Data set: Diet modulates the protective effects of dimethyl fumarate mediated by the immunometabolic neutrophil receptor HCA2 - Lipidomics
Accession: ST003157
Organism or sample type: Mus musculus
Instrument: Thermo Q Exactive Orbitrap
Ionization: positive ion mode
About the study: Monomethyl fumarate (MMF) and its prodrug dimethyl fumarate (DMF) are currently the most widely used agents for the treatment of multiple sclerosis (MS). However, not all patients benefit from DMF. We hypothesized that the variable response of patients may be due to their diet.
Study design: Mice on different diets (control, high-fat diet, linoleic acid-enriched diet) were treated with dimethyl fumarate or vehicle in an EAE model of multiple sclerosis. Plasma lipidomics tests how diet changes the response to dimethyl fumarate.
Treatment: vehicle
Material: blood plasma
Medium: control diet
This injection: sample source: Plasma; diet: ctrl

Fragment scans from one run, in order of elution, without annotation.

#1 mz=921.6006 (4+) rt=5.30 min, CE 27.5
Mass, relative abundance
309.279, 100
310.285, 21
374.963, 7
538.850, 7
747.008, 8
851.393, 7
1242.198, 9
1316.827, 9

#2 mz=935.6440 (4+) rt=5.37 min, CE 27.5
Mass, relative abundance
309.280, 100
415.180, 15
416.182, 14
471.237, 16
472.243, 24
477.084, 12
527.303, 29
528.305, 22
582.245, 26
638.311, 17
676.358, 12
732.420, 19
1707.796, 14
3334.069, 14

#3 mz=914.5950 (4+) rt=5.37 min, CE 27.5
Mass, relative abundance
283.263, 5
297.848, 5
307.265, 11
309.279, 100
310.283, 17
327.205, 6
331.178, 6
508.633, 6
586.812, 6
823.767, 6
887.145, 7
1242.984, 7
1678.093, 8

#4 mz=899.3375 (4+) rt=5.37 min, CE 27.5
Mass, relative abundance
255.429, 6
309.280, 100
310.283, 17
375.203, 7
407.092, 5
1294.149, 8
1520.935, 8
2133.191, 8
2865.101, 10
3357.066, 13
3557.476, 11

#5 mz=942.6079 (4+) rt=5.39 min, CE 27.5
Mass, relative abundance
267.911, 9
283.265, 11
307.263, 20
309.280, 100
310.284, 13
377.624, 12
381.475, 9
487.039, 12
547.919, 11
569.924, 12
593.049, 12
775.602, 13
867.077, 13

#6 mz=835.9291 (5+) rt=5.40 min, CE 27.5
Mass, relative abundance
293.963, 14
305.674, 16
309.279, 100
310.283, 19
395.315, 17
508.673, 20
531.080, 19
554.997, 17
1122.645, 20
1501.232, 23
1594.174, 25
2177.113, 23

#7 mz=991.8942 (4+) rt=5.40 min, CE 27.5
Mass, relative abundance
309.279, 100
310.282, 24
327.203, 9
459.283, 7
479.852, 5
510.895, 5
734.948, 6
882.130, 6
1869.262, 7
2818.453, 7

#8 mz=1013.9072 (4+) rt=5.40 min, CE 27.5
Mass, relative abundance
309.279, 100
310.282, 25
327.203, 6
390.521, 6
391.635, 6
508.575, 8
976.923, 7
1502.091, 8
1592.677, 9
2784.335, 9
3011.005, 9
3773.965, 9

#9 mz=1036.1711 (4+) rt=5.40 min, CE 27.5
Mass, relative abundance
309.279, 100
310.284, 19
347.918, 8
351.190, 6
476.195, 7
508.611, 7
508.900, 7
997.853, 9
1050.399, 8
1661.929, 9
3272.254, 10
3697.862, 10

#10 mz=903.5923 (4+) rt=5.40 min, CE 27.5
Mass, relative abundance
269.742, 7
283.264, 11
309.279, 100
310.283, 32
330.199, 8
587.315, 10
1038.889, 11
1382.676, 10
1959.850, 13
2196.262, 12
3056.188, 14

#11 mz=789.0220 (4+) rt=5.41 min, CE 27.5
Mass, relative abundance
281.251, 8
283.263, 9
306.554, 7
307.264, 18
309.279, 100
310.284, 25
388.758, 7
419.223, 7
514.741, 9
870.059, 9
1493.912, 9
2276.505, 11

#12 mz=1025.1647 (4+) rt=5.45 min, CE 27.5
Mass, relative abundance
309.280, 100
310.281, 14
327.202, 8
547.045, 6
567.530, 7
572.705, 7
605.275, 8

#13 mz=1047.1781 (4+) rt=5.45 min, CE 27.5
Mass, relative abundance
309.280, 100
310.285, 20
425.266, 8
499.815, 8
555.628, 8
633.431, 9
748.209, 9
784.055, 8
3548.588, 11

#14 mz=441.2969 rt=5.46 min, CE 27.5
Mass, relative abundance
91.953, 33
126.021, 6
134.116, 7
231.092, 7
318.855, 7
400.658, 7
441.298, 100

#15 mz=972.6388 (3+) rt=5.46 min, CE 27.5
Mass, relative abundance
259.801, 9
307.263, 14
309.280, 100
508.583, 16
635.978, 13
652.760, 13
980.441, 13
1411.558, 15

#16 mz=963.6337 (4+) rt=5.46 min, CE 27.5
Mass, relative abundance
283.264, 40
309.280, 100
390.875, 14
508.647, 15
624.066, 15
1122.346, 17
1134.435, 18
1569.938, 19
2778.564, 19

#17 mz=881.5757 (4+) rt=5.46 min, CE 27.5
Mass, relative abundance
264.709, 10
283.264, 14
298.367, 10
309.280, 100
310.284, 22
468.520, 10
508.650, 17

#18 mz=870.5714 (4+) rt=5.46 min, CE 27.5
Mass, relative abundance
283.262, 8
309.279, 100
310.283, 13
975.941, 10
1054.191, 10
1559.652, 10
1586.563, 10
2036.625, 11
2127.429, 12
3454.275, 14

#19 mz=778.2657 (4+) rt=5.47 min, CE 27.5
Mass, relative abundance
283.264, 16
307.266, 13
309.279, 100
310.284, 24
514.990, 13
524.432, 12
586.575, 13
660.215, 12
716.990, 13
761.483, 13
770.842, 12
864.564, 14
1545.306, 15
2196.943, 15

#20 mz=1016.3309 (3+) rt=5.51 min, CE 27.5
Mass, relative abundance
224.324, 11
234.845, 11
288.583, 12
291.945, 13
307.264, 13
309.279, 100
310.282, 15
586.054, 14
792.181, 14
871.660, 15
949.595, 16
1127.189, 16
1353.713, 18
1449.019, 20

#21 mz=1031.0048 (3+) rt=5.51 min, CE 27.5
Mass, relative abundance
222.776, 13
270.097, 12
294.840, 13
307.263, 27
309.279, 100
752.431, 17
928.891, 17
1354.289, 16
1356.843, 16
1538.087, 17
1730.845, 21
1765.781, 20
1942.532, 17
2085.360, 19

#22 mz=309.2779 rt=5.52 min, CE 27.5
Mass, relative abundance
88.008, 24
91.950, 100
105.021, 34
113.021, 23
309.280, 95

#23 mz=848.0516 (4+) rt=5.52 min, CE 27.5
Mass, relative abundance
243.467, 15
250.699, 18
309.279, 100
501.939, 21
508.644, 27
670.477, 26
1751.982, 25

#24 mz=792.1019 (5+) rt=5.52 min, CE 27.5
Mass, relative abundance
281.749, 20
290.235, 24
309.281, 100
310.285, 30
363.056, 21
372.273, 20
420.695, 24
458.618, 23
599.015, 23
1358.874, 30
2168.100, 32
3015.379, 33
3865.857, 42

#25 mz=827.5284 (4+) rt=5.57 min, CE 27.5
Mass, relative abundance
266.137, 9
283.175, 13
283.265, 32
309.279, 100
310.285, 17
443.255, 12
454.866, 10
466.798, 14
955.289, 15

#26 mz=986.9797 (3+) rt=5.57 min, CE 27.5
Mass, relative abundance
284.593, 9
307.264, 23
309.279, 100
309.310, 10
310.284, 22
330.255, 10
650.299, 11
700.137, 13
701.391, 13
1160.385, 13
1280.221, 12
2833.362, 15

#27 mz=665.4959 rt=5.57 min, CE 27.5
Mass, relative abundance
53.285, 5
56.504, 6
91.949, 29
164.316, 6
409.256, 16
665.498, 100

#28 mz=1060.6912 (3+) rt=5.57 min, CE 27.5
Mass, relative abundance
219.057, 11
307.263, 24
309.279, 100
310.284, 21
475.727, 15
754.690, 16
899.225, 17
984.551, 25
1437.313, 17
1591.931, 18
1751.230, 18
1955.509, 18
2211.824, 19
2907.604, 20

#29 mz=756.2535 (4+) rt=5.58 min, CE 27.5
Mass, relative abundance
214.272, 14
273.556, 14
283.176, 12
309.280, 100
310.281, 16
323.343, 14
414.581, 15
431.888, 16
460.976, 16
676.335, 18
839.097, 20
1499.525, 23
1646.027, 23
2857.402, 27

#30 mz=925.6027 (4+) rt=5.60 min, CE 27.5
Mass, relative abundance
283.176, 7
283.264, 5
299.479, 5
309.279, 100
310.282, 21
327.201, 6
337.275, 14
371.231, 7
508.506, 5
601.693, 5
856.123, 6
1499.701, 7
2452.201, 7
2788.210, 7

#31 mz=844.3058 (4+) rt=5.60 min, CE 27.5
Mass, relative abundance
307.264, 5
309.279, 100
310.284, 13
328.357, 3
371.233, 4
385.263, 4
661.483, 12
785.482, 5
2257.152, 5
3305.879, 5

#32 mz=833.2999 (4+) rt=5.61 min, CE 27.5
Mass, relative abundance
283.264, 6
309.279, 100
310.283, 13
420.928, 4
508.535, 6
646.372, 4
1222.471, 5
2093.427, 6

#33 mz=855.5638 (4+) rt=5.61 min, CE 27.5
Mass, relative abundance
283.263, 4
292.005, 4
309.280, 100
310.284, 20
428.081, 4
1175.136, 6
1233.255, 6
1281.419, 5
1483.757, 5

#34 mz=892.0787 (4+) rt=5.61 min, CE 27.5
Mass, relative abundance
309.279, 100
310.284, 15
430.297, 10
508.658, 13
664.171, 10
712.878, 11
744.146, 12
776.119, 10
1182.861, 11
1373.296, 11
1859.059, 11

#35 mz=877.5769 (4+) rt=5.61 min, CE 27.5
Mass, relative abundance
253.804, 3
283.230, 3
283.263, 5
309.279, 100
310.283, 16
327.202, 5
464.488, 4
969.730, 5

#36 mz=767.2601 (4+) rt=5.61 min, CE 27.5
Mass, relative abundance
239.406, 6
283.264, 8
309.279, 100
310.282, 12
376.021, 6
415.261, 8
550.843, 7
1132.842, 7
2024.315, 9

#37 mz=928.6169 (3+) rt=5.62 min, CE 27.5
Mass, relative abundance
261.900, 7
293.546, 8
307.265, 13
309.280, 100
310.284, 16
376.273, 10
449.054, 10
508.705, 11
539.968, 9
571.537, 10
711.026, 13
1387.845, 12
1771.039, 15
2730.814, 14

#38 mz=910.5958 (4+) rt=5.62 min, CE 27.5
Mass, relative abundance
309.279, 100
310.283, 25
443.360, 6
513.134, 7
523.758, 7
816.138, 8
2435.260, 10

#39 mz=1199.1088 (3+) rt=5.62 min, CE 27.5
Mass, relative abundance
260.841, 17
267.208, 18
285.043, 16
309.281, 100
350.144, 18
370.324, 18
406.205, 18
429.998, 22
518.985, 20
624.347, 21
674.863, 24
1585.444, 25
1858.852, 27
2349.629, 26

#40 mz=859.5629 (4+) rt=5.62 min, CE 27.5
Mass, relative abundance
240.104, 9
283.264, 18
289.150, 9
309.280, 100
310.283, 21
361.352, 11
441.301, 12

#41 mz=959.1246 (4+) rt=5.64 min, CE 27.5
Mass, relative abundance
283.176, 5
291.270, 3
309.279, 100
309.315, 5
310.284, 22
327.199, 6
341.947, 3
415.257, 4
416.256, 3
459.286, 4
566.247, 3
856.748, 4

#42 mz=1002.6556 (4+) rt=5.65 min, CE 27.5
Mass, relative abundance
283.177, 4
307.264, 7
309.280, 100
310.281, 19
376.056, 5
382.999, 4
425.950, 4
513.188, 4
1230.158, 5
3469.133, 5
3470.658, 6

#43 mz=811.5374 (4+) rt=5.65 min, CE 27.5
Mass, relative abundance
243.123, 4
283.264, 4
309.280, 100
310.284, 21
331.177, 3
666.923, 4
1020.895, 4
1357.660, 4
2197.300, 5
2431.609, 4

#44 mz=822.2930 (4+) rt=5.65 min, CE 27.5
Mass, relative abundance
234.656, 4
283.266, 3
288.516, 3
307.264, 9
309.279, 100
310.281, 17
340.868, 4
380.161, 4
639.494, 6
707.724, 5
740.440, 5
804.549, 7
1637.346, 6
3018.869, 6

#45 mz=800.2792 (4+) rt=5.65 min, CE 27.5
Mass, relative abundance
222.974, 3
257.884, 4
309.279, 100
310.283, 17
331.175, 4
343.526, 4
405.868, 5
682.908, 5
855.706, 5
1280.451, 5
2218.350, 8
2818.127, 6

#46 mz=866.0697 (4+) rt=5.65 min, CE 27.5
Mass, relative abundance
239.151, 3
283.264, 4
307.264, 5
309.280, 100
310.284, 16
320.430, 4
825.857, 4
1006.879, 5
1189.267, 5
1879.208, 6
2157.915, 5
3145.534, 6

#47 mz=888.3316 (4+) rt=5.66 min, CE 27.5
Mass, relative abundance
248.770, 4
265.638, 5
309.280, 100
310.284, 14
343.292, 6
432.289, 5
474.943, 5
752.752, 6

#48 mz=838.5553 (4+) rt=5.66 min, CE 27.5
Mass, relative abundance
283.264, 23
309.280, 100
310.283, 26
386.340, 10
399.497, 10
405.015, 10
408.726, 10
419.581, 9
503.366, 12
779.483, 25
838.560, 20
1015.203, 14
2853.769, 20

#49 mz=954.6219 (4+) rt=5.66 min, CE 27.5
Mass, relative abundance
264.121, 9
309.279, 100
445.748, 11
1448.776, 16

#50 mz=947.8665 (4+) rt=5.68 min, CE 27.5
Mass, relative abundance
283.176, 4
309.280, 100
310.284, 27
327.202, 5
353.307, 5
508.711, 4
898.028, 4
899.835, 5
1322.300, 4
1599.882, 6
1787.784, 6
2367.904, 8
2797.647, 5
3282.796, 5

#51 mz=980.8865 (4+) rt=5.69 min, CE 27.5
Mass, relative abundance
307.263, 5
309.279, 100
310.284, 15
371.397, 6
508.744, 7
554.576, 5
584.041, 6
644.753, 5
666.732, 5
714.611, 6
977.104, 6
2390.426, 8
2637.503, 8
3435.623, 7

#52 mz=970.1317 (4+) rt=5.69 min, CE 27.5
Mass, relative abundance
283.175, 6
284.899, 5
309.280, 100
310.283, 28
327.203, 5
363.786, 4
371.229, 5
415.251, 7
544.121, 5
1050.547, 6
1322.581, 8

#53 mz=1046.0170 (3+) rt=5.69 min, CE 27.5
Mass, relative abundance
234.577, 10
246.390, 9
287.598, 10
307.264, 16
309.280, 100
310.282, 12
371.130, 11
2836.288, 18

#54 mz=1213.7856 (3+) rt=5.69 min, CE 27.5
Mass, relative abundance
306.137, 21
309.279, 100
310.285, 26
319.427, 20
399.563, 20
823.495, 24
2047.389, 27

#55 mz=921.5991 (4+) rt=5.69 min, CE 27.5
Mass, relative abundance
283.177, 6
283.262, 8
309.279, 100
310.283, 14
558.123, 6
624.361, 7
783.230, 8
825.845, 8
1546.107, 8
2067.978, 9
3042.497, 12

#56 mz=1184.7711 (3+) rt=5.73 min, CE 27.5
Mass, relative abundance
288.098, 15
309.279, 100
310.283, 33
327.198, 16
421.423, 17
502.107, 17
508.609, 27
512.351, 23
514.228, 18
842.164, 21
1201.650, 22
1593.563, 21

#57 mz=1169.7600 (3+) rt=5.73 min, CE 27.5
Mass, relative abundance
249.185, 16
309.278, 100
378.345, 20
441.882, 19
447.430, 18
607.421, 19
853.093, 24
867.022, 20

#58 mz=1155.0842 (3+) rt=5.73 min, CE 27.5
Mass, relative abundance
292.672, 30
309.280, 100
310.284, 38
452.181, 26
458.439, 28
638.680, 27
1126.888, 31
1187.031, 36
2864.500, 39
3429.753, 36

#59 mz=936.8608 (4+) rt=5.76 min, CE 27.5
Mass, relative abundance
260.677, 4
283.176, 7
309.279, 100
310.283, 14
327.205, 5
331.171, 5
371.034, 4
371.226, 4
409.237, 6
511.223, 6
800.794, 5
1592.108, 8
2429.939, 6

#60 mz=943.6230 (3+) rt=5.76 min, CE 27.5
Mass, relative abundance
307.264, 8
309.279, 100
310.283, 17
327.206, 5
409.385, 4
444.588, 5
550.867, 5
689.577, 5
741.453, 5
964.820, 5
1370.642, 6
2407.336, 7
2608.496, 6

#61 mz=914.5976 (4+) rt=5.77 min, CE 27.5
Mass, relative abundance
283.174, 5
283.264, 5
307.264, 6
309.280, 100
310.283, 15
327.200, 4
371.228, 5
374.398, 4
415.252, 5
821.279, 4
1467.610, 5
1782.806, 4
2395.458, 6
3089.061, 6

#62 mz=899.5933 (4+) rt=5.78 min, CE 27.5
Mass, relative abundance
283.175, 5
307.264, 7
309.279, 100
310.286, 18
310.316, 5
327.201, 4
329.240, 4
353.224, 4
368.226, 5
379.972, 4
387.803, 4
721.825, 5
2341.234, 6
3293.915, 7

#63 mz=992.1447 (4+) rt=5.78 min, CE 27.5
Mass, relative abundance
309.279, 100
310.282, 18
344.846, 9
373.927, 10
459.514, 10
3543.781, 16

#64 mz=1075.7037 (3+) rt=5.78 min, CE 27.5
Mass, relative abundance
242.834, 7
279.656, 8
309.279, 100
482.584, 11
692.019, 16

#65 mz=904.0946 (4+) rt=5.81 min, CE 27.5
Mass, relative abundance
305.237, 7
309.280, 100
310.283, 28
343.152, 6
489.135, 7
516.496, 7
640.618, 9
732.816, 7
749.153, 8
1094.563, 9
1722.392, 11
1903.200, 12

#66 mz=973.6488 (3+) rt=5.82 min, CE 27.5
Mass, relative abundance
233.417, 5
243.301, 5
294.535, 6
307.266, 12
309.279, 100
310.284, 20
327.200, 7
332.700, 7
378.083, 6
496.513, 7
507.667, 6
599.763, 6
890.109, 7

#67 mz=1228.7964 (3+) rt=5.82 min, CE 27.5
Mass, relative abundance
290.188, 23
307.422, 23
309.279, 100
329.244, 33
404.108, 22
710.572, 27
890.019, 37
1312.211, 35
1360.548, 31

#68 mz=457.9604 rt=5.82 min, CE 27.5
Mass, relative abundance
51.917, 7
68.976, 8
91.954, 42
106.844, 11
291.974, 19
301.319, 10
301.994, 25
330.735, 10
345.985, 100
389.976, 54
424.891, 9

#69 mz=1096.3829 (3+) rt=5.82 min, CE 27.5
Mass, relative abundance
259.009, 17
271.911, 18
309.280, 100
310.282, 36
566.955, 20
1221.693, 23
1237.286, 24
1294.858, 24
1529.270, 28
1682.755, 27
2939.162, 31

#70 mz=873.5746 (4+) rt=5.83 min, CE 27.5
Mass, relative abundance
309.280, 100
310.284, 17
582.825, 14
651.404, 14
1019.917, 16

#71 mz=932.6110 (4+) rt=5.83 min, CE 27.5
Mass, relative abundance
309.279, 100
310.282, 21
336.512, 12
782.504, 26
965.792, 14
1018.032, 13
1040.213, 16
1597.199, 16
2617.243, 16
3033.491, 17

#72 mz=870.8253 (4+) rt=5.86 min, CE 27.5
Mass, relative abundance
239.721, 6
283.176, 6
283.264, 16
287.151, 5
307.265, 8
309.279, 100
310.283, 21
371.229, 6
474.138, 6
478.232, 5
638.094, 6
1067.140, 8
1649.852, 7
3396.633, 8

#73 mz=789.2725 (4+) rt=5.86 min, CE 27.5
Mass, relative abundance
307.265, 4
309.279, 100
309.314, 5
310.284, 15
363.142, 4
381.143, 4
415.251, 5
677.291, 5
685.421, 5
727.054, 6
1005.552, 5
1723.911, 6
1948.876, 5

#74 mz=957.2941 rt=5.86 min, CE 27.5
Mass, relative abundance
89.060, 100
91.950, 49
111.044, 14
133.087, 58
309.280, 55

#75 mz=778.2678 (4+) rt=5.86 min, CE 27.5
Mass, relative abundance
279.826, 4
283.264, 6
303.322, 5
309.279, 100
310.284, 15
441.181, 6
477.159, 5
505.728, 5
1791.028, 7

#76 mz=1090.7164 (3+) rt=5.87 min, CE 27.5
Mass, relative abundance
235.492, 8
309.280, 100
310.284, 16
416.300, 9
509.767, 14
798.415, 10
2137.345, 14

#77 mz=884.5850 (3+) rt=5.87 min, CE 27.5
Mass, relative abundance
224.555, 7
251.745, 9
271.376, 7
307.263, 14
309.280, 100
310.282, 18
310.363, 9
498.137, 9
508.121, 11
519.794, 10
879.275, 12
923.513, 13
1239.722, 11
2322.606, 13

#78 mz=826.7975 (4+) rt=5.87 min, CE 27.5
Mass, relative abundance
231.750, 9
283.265, 28
309.279, 100
310.283, 13
357.333, 10
472.402, 11
581.372, 11
582.137, 13
917.454, 12
1461.114, 13

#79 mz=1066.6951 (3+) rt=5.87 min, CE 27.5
Mass, relative abundance
264.707, 16
283.265, 20
309.280, 100
815.376, 21
837.021, 20
1703.584, 25
1884.100, 24
2281.246, 27

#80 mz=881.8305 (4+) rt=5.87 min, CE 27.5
Mass, relative abundance
283.262, 12
290.540, 6
309.280, 100
310.283, 20
315.136, 6
435.201, 8
439.427, 8
465.857, 10
967.140, 9
1223.834, 9
3174.921, 11
3373.657, 10
3404.530, 11
3457.491, 11

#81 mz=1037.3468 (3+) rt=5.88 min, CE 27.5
Mass, relative abundance
243.371, 19
276.996, 17
282.950, 18
283.264, 28
309.279, 100
329.442, 18
371.474, 19
393.232, 20
774.640, 27
865.608, 24
1057.209, 23
1711.144, 26
2832.782, 28

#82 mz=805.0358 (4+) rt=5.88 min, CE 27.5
Mass, relative abundance
283.263, 50
296.072, 12
309.279, 100
310.283, 24
375.031, 12
392.150, 13
508.276, 18
628.166, 13
891.409, 17
1007.150, 15
1240.066, 19
1506.705, 17
1599.771, 20
2609.397, 19

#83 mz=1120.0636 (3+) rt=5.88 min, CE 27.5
Mass, relative abundance
299.325, 26
309.280, 100
310.285, 28
310.324, 22
355.843, 23
382.294, 28
398.439, 28
449.513, 27
471.516, 29
792.456, 28
1053.616, 32
1560.089, 40

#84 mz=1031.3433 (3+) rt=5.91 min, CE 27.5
Mass, relative abundance
296.169, 4
309.280, 100
310.284, 13
652.472, 6
819.115, 6
1234.554, 6
1853.995, 7
1895.581, 7
2834.535, 8
2835.555, 8

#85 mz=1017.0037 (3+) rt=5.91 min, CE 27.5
Mass, relative abundance
309.279, 100
310.283, 15
352.743, 4
719.919, 5
1388.925, 6
1913.067, 6
2142.286, 7
2425.154, 6

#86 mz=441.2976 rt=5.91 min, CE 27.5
Mass, relative abundance
91.951, 11
275.698, 7
360.284, 7
366.380, 8
441.298, 100

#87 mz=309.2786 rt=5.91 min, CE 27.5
Mass, relative abundance
51.778, 14
64.407, 19
68.394, 17
69.235, 18
75.432, 17
85.986, 18
91.950, 100
106.504, 19
172.584, 23
183.672, 24
309.279, 36

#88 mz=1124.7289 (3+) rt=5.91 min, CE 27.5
Mass, relative abundance
232.292, 25
309.279, 100
486.950, 34
598.887, 31
1270.461, 39
1384.077, 38
1407.687, 43
2946.677, 47

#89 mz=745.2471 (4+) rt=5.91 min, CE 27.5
Mass, relative abundance
256.014, 10
309.280, 100
310.281, 14
400.831, 12
888.297, 15
2614.387, 21

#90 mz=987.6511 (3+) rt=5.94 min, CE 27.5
Mass, relative abundance
283.177, 4
307.264, 4
309.280, 100
310.284, 13
327.205, 5
335.299, 4
339.601, 3
368.474, 4
977.364, 5
1071.235, 5
1968.772, 5
2639.122, 5
2769.554, 6

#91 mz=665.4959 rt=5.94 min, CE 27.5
Mass, relative abundance
73.944, 7
75.910, 3
91.947, 7
91.953, 15
98.956, 3
133.014, 3
239.827, 4
322.374, 4
409.256, 7
665.498, 100
